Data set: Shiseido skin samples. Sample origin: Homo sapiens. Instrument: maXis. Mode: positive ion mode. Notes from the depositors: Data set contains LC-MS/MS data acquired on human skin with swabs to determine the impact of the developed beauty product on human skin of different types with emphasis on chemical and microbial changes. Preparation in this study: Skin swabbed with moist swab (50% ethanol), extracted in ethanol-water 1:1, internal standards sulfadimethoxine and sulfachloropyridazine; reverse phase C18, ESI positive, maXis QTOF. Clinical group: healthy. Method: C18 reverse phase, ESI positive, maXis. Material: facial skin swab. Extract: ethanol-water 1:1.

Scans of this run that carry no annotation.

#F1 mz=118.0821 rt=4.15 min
strong (>30%): 118.0851
medium (5-30%): 100.0215

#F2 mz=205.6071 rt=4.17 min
strong (>30%): 194.1049
medium (5-30%): 203.1126 185.1011 181.0523 176.0952 173.1156 172.1097 171.0977 171.0762 168.0963 167.0880 165.0096 157.0919 155.0735 145.1025 129.0585 104.0374 81.0671

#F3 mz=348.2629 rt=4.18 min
strong (>30%): 295.2262 277.2136 213.1489 195.1371 189.1121 173.1153 83.0843
medium (5-30%): 333.1699 296.2300 287.1177 278.2223 269.1014 255.0927 247.0841 179.1405 159.1174 149.1310 133.0991

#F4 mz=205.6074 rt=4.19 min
strong (>30%): 203.1111 200.9951 194.1054 185.0973 167.0898 152.0744 120.0507 93.0682
medium (5-30%): 203.0586 201.0830 201.0650 195.1398 193.0690 167.0368 134.0668 133.0498 119.0810
weak (<5%): 110.9732

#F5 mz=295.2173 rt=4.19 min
strong (>30%): 277.2180
medium (5-30%): 278.2191 275.2048 259.2071 249.2253 225.9534 223.1283 216.1197 215.1830 191.1412 189.1077 180.0768 171.1166 161.1321 155.1065 153.0902 135.1206 95.0861

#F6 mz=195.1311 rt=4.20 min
strong (>30%): 176.9769 176.1016 158.9702 137.0533
medium (5-30%): 167.0214 159.1070 158.9539 149.1288 140.9549 135.1185 133.0973 115.0377 108.0840 97.9983 79.0502

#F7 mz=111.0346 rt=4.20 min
strong (>30%): 111.0307 100.0797 88.0228

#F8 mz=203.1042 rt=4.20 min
strong (>30%): 203.1059 197.0991 194.1097 176.0889 174.9792 167.0882 145.1001
medium (5-30%): 185.0532

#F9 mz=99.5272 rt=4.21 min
strong (>30%): 99.5304 90.5217
medium (5-30%): 88.0206 79.5179

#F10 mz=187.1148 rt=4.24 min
strong (>30%): 187.1174
medium (5-30%): 151.1064 150.0628

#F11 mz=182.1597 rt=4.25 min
strong (>30%): 180.1128 177.9826 165.1426 163.1110 159.9666 139.1296 138.1254 131.9764 114.0950 111.1168
medium (5-30%): 160.9084 160.1041

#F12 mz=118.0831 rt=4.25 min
strong (>30%): 118.0856 107.0018 97.0265

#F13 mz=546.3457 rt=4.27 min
strong (>30%): 526.5009 523.7634 381.1891 329.0023 307.0415 257.1702 235.0812 216.1315 215.1301 133.0850
medium (5-30%): 538.2606 524.6661 464.8855 347.1774 239.1031 191.1261 191.0660 189.1139

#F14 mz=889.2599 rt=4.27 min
strong (>30%): 865.2996 664.2096 650.2023 440.1413 439.1400 438.1291 400.0382 209.0813
medium (5-30%): 665.2009 657.1815 650.1210 560.5950 500.3191 410.1383 372.0528 243.0611 237.1143 167.0664

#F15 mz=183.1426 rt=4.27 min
strong (>30%): 138.1254
medium (5-30%): 177.9783 166.1418 165.1387 160.9704 141.9545 137.9519 131.9716 113.9608 111.1174 84.9580 82.0566

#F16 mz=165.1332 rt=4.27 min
strong (>30%): 138.1271
medium (5-30%): 156.1382 147.9432 139.1276 129.9740 111.1154 83.0663 82.0634
weak (<5%): 127.1661

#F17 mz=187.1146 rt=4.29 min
strong (>30%): 187.1185
medium (5-30%): 170.9586 162.0124 152.0408

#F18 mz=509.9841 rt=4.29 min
strong (>30%): 507.9908 507.4985 507.2913 499.5066 498.4980 480.4902 405.8654 202.1036 166.0925
medium (5-30%): 475.3019 472.9397 430.1658 429.9658 300.1823 270.7944 217.1530 201.0446 86.0059

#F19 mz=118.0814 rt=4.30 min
strong (>30%): 101.0232 99.0455

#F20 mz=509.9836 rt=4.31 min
strong (>30%): 507.5070 498.5007
medium (5-30%): 508.0081 507.2918 499.9166 483.1293 460.8550 452.1452 322.0417 293.2083 287.0426 281.8855 251.1528 222.0851 215.1452 177.0558 130.0479 115.0725

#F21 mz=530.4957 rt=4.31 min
strong (>30%): 519.5016 507.4994 453.3173 442.4669 428.9945 415.1021 305.1561 284.6850 246.1450 235.1338 232.1258 181.0579 179.0750 174.0695 166.0977 164.1233 133.0839 89.0588

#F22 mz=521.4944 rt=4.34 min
strong (>30%): 519.3369 510.0060 507.4972 498.9934
medium (5-30%): 508.5053 508.0017 503.7680 498.5975 498.5262 498.4908 497.1472 451.4900 424.8256 392.2380 383.8063 348.9687 208.9606 89.0568

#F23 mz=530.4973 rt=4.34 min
strong (>30%): 507.5270 504.3091 482.2649 461.0793 459.2140 450.1581 449.4864 425.8200 422.0305 357.0974 321.2428 319.1508 243.1191 219.1065 205.1049 203.2189 199.1325 181.1240

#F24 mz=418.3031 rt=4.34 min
strong (>30%): 418.3061 415.8363 410.9225 399.2333 389.8507 388.8823 361.2451 359.2327 332.8466 330.1122 324.2279 299.2205 268.1487 263.0984 261.1530 208.1308 193.0729 173.0647

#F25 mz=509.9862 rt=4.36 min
strong (>30%): 507.4965 507.2303 499.0005 498.4889
medium (5-30%): 507.9997 502.9580 501.1275 498.5822 489.1665 442.4910 398.1476 393.2423 368.8737 348.9860 235.1558 209.1501 209.1193 177.1174

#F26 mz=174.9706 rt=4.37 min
strong (>30%): 152.0371 148.0497 138.9619 130.0392
medium (5-30%): 150.1224

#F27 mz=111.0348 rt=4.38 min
strong (>30%): 100.9284 100.0287 97.0292 96.0088 88.0231 79.0196
medium (5-30%): 99.9585 82.9336

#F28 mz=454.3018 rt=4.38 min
strong (>30%): 436.2986 418.0760 410.0044 398.8711 396.7274 386.3791 383.8839 339.2657 274.1869 251.1184 217.0899 215.1232 193.0394 188.1108 184.0740 180.9663 178.0580 85.0633

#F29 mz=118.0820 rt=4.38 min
strong (>30%): 118.0852
medium (5-30%): 100.0381

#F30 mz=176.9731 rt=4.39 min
strong (>30%): 174.9858 159.9643 158.9703 158.1501 158.0010 156.9775 118.9466

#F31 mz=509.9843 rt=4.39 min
strong (>30%): 507.4958 498.4846 207.7887
medium (5-30%): 488.1133 485.9709 450.8740 416.8970 401.0861 297.1155 292.1186 291.9332 248.9146 243.0414 225.0501 216.1215 179.0853 155.9847 151.0695

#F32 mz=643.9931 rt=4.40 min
strong (>30%): 609.4456 564.4985 525.5603 503.9415 419.2529 382.8431 377.3701 353.1017 338.2365 334.1262 331.2244 317.8679 287.1375 275.1130 265.1076 235.0899 193.1207 181.0454

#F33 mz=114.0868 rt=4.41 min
strong (>30%): 108.5302

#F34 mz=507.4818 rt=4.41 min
strong (>30%): 505.3362 505.2674 505.2309 504.7914 500.0936 498.4968 492.0603 459.1759 391.1734 351.1768 348.0946 237.0830 168.9771
medium (5-30%): 362.0777 343.3026 320.9066 255.8916 121.0990

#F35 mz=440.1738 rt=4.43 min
strong (>30%): 432.1781 431.6908 427.1976 422.9968 391.0069 367.0237 342.8748 330.9991 325.1325 311.0337 303.0033 293.0113 263.1945 236.9852 229.1634 206.8775 198.9899 170.1338

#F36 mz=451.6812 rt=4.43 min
strong (>30%): 451.6773 449.2495 441.1814 440.6891 440.1941 440.1361 431.3415 431.1800 420.3369 413.2599 409.0732 254.9794 248.1447 211.1312 191.1090 189.1664
medium (5-30%): 409.9929 194.1027

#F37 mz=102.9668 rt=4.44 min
strong (>30%): 89.0233 84.9588
medium (5-30%): 84.9756 79.0144

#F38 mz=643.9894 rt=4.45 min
strong (>30%): 595.1920 566.3255 546.1133 542.1489 464.8278 443.1268 429.1616 422.1413 372.2178 360.8653 353.0689 337.1310 281.1081 221.1717 204.1444 199.0845 175.0280 151.0780

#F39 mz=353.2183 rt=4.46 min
strong (>30%): 351.2423 351.2107 351.1522 337.1924 334.1862 333.2373 321.9583 314.9283 295.7267 275.8594 274.1300 252.0733 241.1150 233.0685 225.1230 173.1245 123.0380 91.0528

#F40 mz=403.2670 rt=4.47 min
strong (>30%): 270.2432
medium (5-30%): 271.2450
weak (<5%): 374.8677 374.2503 368.8715 364.9092 362.2169 341.1781 325.1130 312.2403 291.0495 258.1953 234.8956 226.2122 207.0593 178.1118 129.0777 119.0779

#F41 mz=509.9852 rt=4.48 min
strong (>30%): 507.9997 507.5001 498.9876 494.1850 473.9935 468.1546 461.2132 395.4861 367.2355 311.2127 265.1548 231.0476 230.9336 188.9832 174.1226 173.0989 117.0881 103.0743

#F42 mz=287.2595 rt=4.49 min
strong (>30%): 226.2155
medium (5-30%): 270.2409 227.2173
weak (<5%): 271.2461

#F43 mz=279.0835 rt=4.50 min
strong (>30%): 219.0571 201.0448
medium (5-30%): 277.1406 263.0919 242.9179 233.9082 220.0594 202.0427 186.9732 184.0445 111.1147

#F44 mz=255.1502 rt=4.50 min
strong (>30%): 195.1364 191.1429
medium (5-30%): 235.9619 224.0513 223.9294 210.9666 209.1382 198.8884 196.1409 193.1555 193.1416 191.0755 181.1009 151.1527 137.0998 125.0571 111.0745 109.0987

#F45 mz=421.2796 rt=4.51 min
strong (>30%): 419.2754 419.2413 404.2850 403.1606 391.3315 388.3730 373.0618 370.1898 357.8582 337.3563 329.1481 309.8864 293.8571 291.1761 266.1364 247.1346 209.0992 145.0546

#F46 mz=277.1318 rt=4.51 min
strong (>30%): 259.2269 248.9404 238.9141 219.0506 215.0886 201.0481 165.0870 134.0648 93.0694
medium (5-30%): 255.1097 255.0782 248.0637 149.0238

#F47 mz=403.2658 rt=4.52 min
strong (>30%): 271.2448 270.2404 226.2162
medium (5-30%): 401.2717 392.1998 385.1896 383.0341 363.3823 351.6888 309.1296 307.0483 289.1408 270.2840 260.8382 240.2281 228.2163 226.0103 139.1101

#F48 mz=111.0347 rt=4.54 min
strong (>30%): 99.5281 93.9819 92.9378 82.9942 81.5196
medium (5-30%): 98.5132
weak (<5%): 81.6276

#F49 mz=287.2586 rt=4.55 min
strong (>30%): 285.1160 270.2395 257.0613 226.2162 151.0363
medium (5-30%): 251.1944 227.2179 226.1814 220.0670 180.1104 152.8463

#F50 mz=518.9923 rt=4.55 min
strong (>30%): 507.5038
medium (5-30%): 517.3083 517.2867 516.5094 510.4922 507.9990 498.4891 482.1400 441.8228 429.2134 408.4701 395.4820 375.8276 341.9262 280.0110 279.1497 174.0729 135.0859

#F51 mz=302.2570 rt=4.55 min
strong (>30%): 266.2470 227.2181 226.2144
medium (5-30%): 284.2601 284.2269 281.1556 268.2477 267.2536 266.3175 264.2355 264.1933 250.2534 246.2175 237.2367 236.2396 202.1427 112.0658 96.0794

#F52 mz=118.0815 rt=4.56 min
strong (>30%): 118.0834
medium (5-30%): 106.4972

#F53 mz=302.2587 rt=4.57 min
strong (>30%): 266.2496 226.2165
medium (5-30%): 302.2578 285.2599 284.2573 282.9179 267.2495 264.2324 261.0820 227.2178 225.1049 204.8773 200.2022 196.9190 183.1814 171.1063 137.0595 91.0516

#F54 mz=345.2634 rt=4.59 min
strong (>30%): 226.2162
medium (5-30%): 227.2196
weak (<5%): 334.9305 294.2885 288.9025 243.1569 212.1855 193.0901

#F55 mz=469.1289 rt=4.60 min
strong (>30%): 450.8457 450.2272 429.8298 429.0470 428.9016 359.8683 357.2984 341.8577 337.1070 325.2211 290.0852 234.8910 195.9130 193.0951 165.0903 155.1070 145.0536 134.9995

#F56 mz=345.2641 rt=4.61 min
strong (>30%): 240.2318
medium (5-30%): 343.2983 241.2357 226.2138 183.1727
weak (<5%): 242.2392 227.2206

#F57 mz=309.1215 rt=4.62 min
strong (>30%): 307.1667 307.0485 293.9322 273.1871 246.9017 245.1044 230.0869 171.1182 154.9465 146.9712 101.0589 85.0643
medium (5-30%): 169.1431

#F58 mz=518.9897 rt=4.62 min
strong (>30%): 517.3276 507.4982
medium (5-30%): 518.9954 509.4816 508.0077 507.9826 507.5532 500.3082 498.4915 362.1662 343.8091 322.1759 285.8889 268.9424 263.9258 197.1559 181.1229 89.0574

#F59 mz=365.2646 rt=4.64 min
strong (>30%): 307.2690 262.2176 240.2329 126.0524
medium (5-30%): 363.1707 349.2549 329.8923 318.9056 317.1557 314.1896 308.2832 307.3214 241.2321 231.9768 203.1424 202.1038 185.1177 136.0727

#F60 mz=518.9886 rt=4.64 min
strong (>30%): 510.0030 507.4981 293.1993 202.1156 161.1172 103.0745
medium (5-30%): 517.3152 516.5211 507.9913 499.1539 498.9710 498.4973 453.9413 390.1547 350.0729 299.9305 276.1133 147.1016

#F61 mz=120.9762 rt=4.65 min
strong (>30%): 102.9704 84.9586
medium (5-30%): 120.9767

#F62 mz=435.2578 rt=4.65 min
strong (>30%): 433.2664 335.2215 303.3192 299.8943 260.9231 195.1194 105.0690 84.0795
medium (5-30%): 433.1767 393.8275 371.2059 359.9467 343.9132 339.1851 324.2143 311.1489 295.8743 233.0791

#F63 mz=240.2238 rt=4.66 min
strong (>30%): 231.0137 203.0683 200.9446 161.9924 146.9852
medium (5-30%): 233.8088

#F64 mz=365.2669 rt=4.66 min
strong (>30%): 363.2473 353.1641 339.8818 325.0697 313.2076 308.2752 307.2771 305.2643 293.2512 272.8857 269.0232 263.8637 233.8990 167.0655 167.0225 157.0725 135.0806 127.0692

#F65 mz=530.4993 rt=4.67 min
strong (>30%): 103.0751
medium (5-30%): 523.8145 518.0959 516.5012 507.4854 500.1993 442.8399 403.1542 400.4884 386.9842 328.1889 304.1898 283.1833 205.1427 191.1319 147.1027 133.0845 117.0904

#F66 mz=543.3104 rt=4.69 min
strong (>30%): 540.8470 519.9809 507.4944 498.5157 486.3239 310.6895 295.8644 283.1213 177.1093 149.1176 147.1059 103.0746 101.0597
medium (5-30%): 516.4957 479.2787 366.2169 348.8862 136.0028

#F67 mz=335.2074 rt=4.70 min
strong (>30%): 333.2073 318.1999 317.1979 313.0954 300.8946 278.1833 269.0669 237.1024 215.0963 193.1236
medium (5-30%): 285.0953 180.0045

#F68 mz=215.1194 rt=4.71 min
strong (>30%): 105.0541
medium (5-30%): 202.0968 174.9714 174.9411 123.0621 106.0781
weak (<5%): 213.0793 129.9325

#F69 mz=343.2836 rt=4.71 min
strong (>30%): 240.2300
medium (5-30%): 341.1581 327.8938 308.9016 304.0488 300.9146 299.1732 290.8932 279.9341 241.2359 226.2133 186.9959 163.1090
weak (<5%): 285.2311 273.7178 242.7452

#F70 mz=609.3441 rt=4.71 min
strong (>30%): 607.3715 606.8526 606.3538 500.6849 456.7616 446.7143 418.2527 407.4840 349.0532 251.8113 220.1444 189.0596 177.1108 147.0974 133.0867 124.0807 103.0742 87.0427

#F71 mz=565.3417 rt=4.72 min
strong (>30%): 565.3417 147.1009
medium (5-30%): 563.3632 562.3709 562.3416 548.2211 541.4573 535.3148 517.0446 423.8203 407.0962 382.1049 324.6594 256.0365 255.7359 252.2153 131.1017 123.0381

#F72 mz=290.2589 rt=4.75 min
strong (>30%): 288.2896 287.0303 273.1824 273.1041 272.8967 269.1081 266.9036 261.1385 255.2466 254.2463 251.0157 242.2451 238.1179 229.0749 106.0857 99.9895 99.0451 93.0700

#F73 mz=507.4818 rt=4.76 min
strong (>30%): 505.3633 505.3413 505.2756 498.4911 312.9602 280.1999 264.1725 243.0956 191.1303 177.1090 175.0998 159.1217 133.0877 87.0454
medium (5-30%): 411.6519 386.4739 341.1091 289.0617

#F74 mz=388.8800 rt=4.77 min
strong (>30%): 372.3834 371.0014 370.8740 368.8418 335.8698 331.8927 329.8806 285.3582 257.8744 256.2555 252.1533 224.0936 209.0468 157.0891 105.0695
medium (5-30%): 368.8709 340.0621 315.9092
